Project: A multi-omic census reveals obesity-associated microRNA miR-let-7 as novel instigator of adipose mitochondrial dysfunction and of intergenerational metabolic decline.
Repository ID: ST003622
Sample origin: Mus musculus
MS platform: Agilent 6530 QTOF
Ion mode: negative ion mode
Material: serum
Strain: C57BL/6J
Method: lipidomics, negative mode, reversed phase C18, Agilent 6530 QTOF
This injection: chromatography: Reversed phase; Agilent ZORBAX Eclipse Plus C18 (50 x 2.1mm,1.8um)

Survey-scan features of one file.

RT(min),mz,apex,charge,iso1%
5.22,840.576,3.3e5,1,51
5.23,946.578,1.1e4,1,59
5.23,766.538,6.4e3,1,53
5.24,922.577,1.8e4,1,55
5.25,339.325,5.0e3,1,27
5.25,789.611,3.6e3,-,-
5.27,913.580,6.3e3,-,-
5.31,768.552,3.5e3,1,47
5.32,842.590,1.3e5,1,48
5.32,365.341,9.7e3,1,27
5.32,714.506,3.2e4,1,46
5.32,796.512,5.6e3,1,46
5.35,792.573,3.0e4,1,52
5.36,890.590,2.8e4,1,56
5.36,874.574,4.3e3,1,52
5.36,552.497,3.6e3,1,40
5.37,762.507,1.5e5,1,48
5.37,866.590,7.4e4,1,53
5.37,948.593,8.3e3,1,55
5.37,972.592,3.6e3,1,59
5.37,614.534,3.3e3,1,43
5.38,844.510,2.3e4,1,50
5.39,738.506,5.8e4,1,47
5.39,820.512,1.1e4,1,49
5.40,844.589,2.1e4,-,-
5.40,732.496,5.1e3,1,46
5.40,657.543,4.1e3,1,51
5.41,745.529,6.7e3,1,51
5.41,1006.595,4.3e3,1,62
5.41,655.421,4.2e3,1,41
5.42,924.593,1.5e4,1,55
5.44,565.445,3.7e3,1,35
5.46,387.024,7.8e3,1,16
5.46,830.590,1.3e4,1,53
5.46,637.466,5.9e3,1,44
5.49,822.537,5.1e3,1,49
5.51,740.522,3.0e4,1,46
5.52,878.597,4.2e3,1,52
5.52,794.551,3.6e3,1,53
5.53,870.534,5.1e3,1,52
5.54,818.591,4.3e5,1,49
5.54,788.522,4.2e4,1,50
5.54,744.553,7.5e3,-,-
5.54,1578.168,5.8e3,1,102
5.54,848.591,5.5e3,1,51
5.54,854.590,4.9e3,1,54
5.54,804.577,3.9e3,1,48
5.56,764.522,8.1e4,1,45
5.56,900.594,3.2e4,1,52
5.56,846.527,9.6e3,1,52
5.56,872.563,4.8e3,-,-
5.56,822.566,3.1e3,-,-
5.56,976.581,3.7e3,-,-
5.61,982.597,7.7e3,1,57
5.63,826.595,6.6e3,1,58
5.65,353.341,4.2e3,1,32
5.66,143.991,3.4e3,-,-
5.68,156.997,5.5e3,-,-
5.68,469.027,3.3e3,1,16
5.70,387.025,1.0e4,-,-
5.70,698.512,7.7e3,1,47
5.71,746.512,7.1e4,1,46
5.71,716.522,1.0e4,1,49
5.72,828.517,1.3e4,1,52
5.72,59.076,3.7e3,-,-
5.75,722.511,3.5e4,1,44
5.75,852.610,7.2e3,1,60
5.75,804.517,6.9e3,1,50
5.75,1090.616,3.0e3,1,57
5.76,536.502,3.0e3,-,-
5.77,596.524,2.5e4,1,41
5.79,1002.596,3.7e3,1,62
5.80,748.526,3.8e4,1,46
5.80,1008.612,7.5e3,1,60
5.80,830.547,6.6e3,1,47
5.80,926.609,3.2e4,1,54
5.80,770.569,5.7e3,1,50
5.80,898.585,3.7e3,-,-
5.81,844.607,3.3e5,1,50
5.81,1630.200,3.8e3,1,101
5.82,724.524,8.8e3,1,46
5.83,127.000,1.3e4,-,-
5.86,892.606,3.5e4,1,59
5.87,974.609,3.7e3,1,78
5.88,772.528,1.5e4,1,49
5.89,868.607,1.4e5,1,53
5.89,832.602,4.5e3,-,-
5.89,794.568,3.0e3,-,-
5.90,950.609,1.7e4,1,55
5.92,591.425,8.6e3,-,-
5.92,1032.612,4.7e3,1,61
5.93,547.436,4.3e3,1,43
5.94,804.610,4.3e3,1,64
5.94,872.623,3.3e3,-,-
5.94,592.428,3.4e3,-,-
5.97,489.392,5.1e3,1,29
5.99,742.537,2.9e4,1,46
5.99,824.542,6.5e3,1,50
5.99,224.024,3.3e3,-,-
6.00,306.025,3.1e3,-,-
6.01,894.620,1.0e4,1,56
6.02,820.603,9.7e3,1,51
6.02,598.539,5.5e3,1,44
6.02,449.359,3.9e3,1,34
6.04,367.357,2.0e4,1,29
6.04,843.658,7.9e3,-,-
6.04,790.538,1.6e4,1,52
6.05,563.437,3.8e3,1,34
6.06,766.538,5.6e4,1,45
6.06,848.543,1.0e4,1,49
6.09,870.621,4.3e4,1,56
6.09,1034.625,3.8e3,1,56
6.10,473.398,4.5e4,1,34
6.10,952.625,7.4e3,1,57
6.10,700.527,3.8e3,1,50
6.12,561.450,4.0e3,1,50
6.16,858.621,9.2e3,1,55
6.20,929.629,7.5e3,-,-
6.20,1010.628,5.4e3,-,-
6.22,846.622,7.9e4,1,52
6.23,928.625,1.3e4,-,-
6.23,1011.631,3.4e3,1,38
6.23,882.623,3.1e3,1,66
6.24,915.599,9.1e3,1,60
6.25,969.610,3.6e3,1,73
6.26,869.672,1.6e4,-,-
6.26,870.657,1.1e4,-,-
6.29,755.622,3.4e3,-,-
6.30,381.372,7.3e3,-,-
6.31,487.377,9.9e3,1,40
6.31,814.640,6.1e3,1,55
6.32,754.618,6.7e3,-,-
6.32,854.626,3.1e3,1,63
6.35,561.450,5.5e3,1,44
6.37,291.197,3.1e3,-,-
6.38,726.543,9.4e3,1,45
6.38,857.669,6.5e3,1,59
6.39,774.543,4.9e4,1,51
6.39,744.553,4.3e3,-,-
6.40,856.548,8.8e3,1,54
6.41,780.634,1.8e4,1,54
6.42,840.656,1.4e4,1,54
6.42,922.657,3.9e3,1,72
6.43,750.543,3.4e4,1,50
6.44,728.558,9.3e3,1,46
6.44,832.547,6.5e3,1,58
6.46,816.650,1.2e4,1,56
6.47,776.558,3.9e4,1,48
6.47,59.076,3.4e3,-,-
6.47,858.565,7.7e3,1,52
6.48,248.960,3.9e3,-,-
6.50,752.557,1.9e4,1,44
6.50,834.563,4.2e3,1,52
6.51,624.554,3.1e3,1,54
6.52,872.639,1.4e4,1,54
6.54,621.472,5.2e3,-,-
6.55,842.670,2.5e4,1,54
6.57,896.642,6.5e3,1,58
6.60,920.641,4.4e3,1,57
6.60,928.679,3.2e3,-,-
6.62,605.477,2.2e4,1,41
6.62,845.673,2.7e4,1,58
6.62,866.671,9.7e3,1,55
6.62,778.570,6.4e3,1,52
6.62,927.678,5.6e3,-,-
6.63,806.649,1.1e4,1,58
6.66,59.077,3.7e3,-,-
6.67,800.660,1.3e4,1,57
6.67,848.651,3.0e3,-,-
6.68,953.693,1.1e4,-,-
6.68,828.661,5.1e3,1,50
6.69,871.690,6.2e4,1,55
6.69,768.633,6.5e3,1,48
6.69,1035.695,5.2e3,1,61
6.71,954.695,7.0e3,1,34
6.73,798.647,5.4e3,1,48
6.75,826.676,1.2e4,1,55
6.75,794.649,6.6e3,1,55
6.75,854.671,5.1e3,1,59
6.80,830.668,7.1e3,1,56
6.81,824.659,3.4e3,1,59
6.83,874.663,3.4e3,-,-
6.85,395.387,6.7e3,-,-
6.85,730.573,5.0e3,1,54
6.86,874.658,3.9e3,-,-
6.93,276.991,3.0e3,-,-
6.96,859.688,8.9e3,-,-
6.96,579.392,4.9e3,1,52
6.96,874.673,3.1e3,-,-
6.99,782.650,5.9e4,1,52
6.99,842.671,4.6e4,1,53
6.99,818.626,2.0e4,1,53
6.99,924.673,1.4e4,1,54
6.99,860.690,4.9e3,1,39
7.00,896.643,1.8e4,1,55
7.00,828.656,3.5e3,1,53
7.00,902.693,3.6e3,-,-
7.01,943.642,3.0e3,1,47
7.03,814.675,5.1e3,1,51
7.04,845.651,1.6e4,1,80
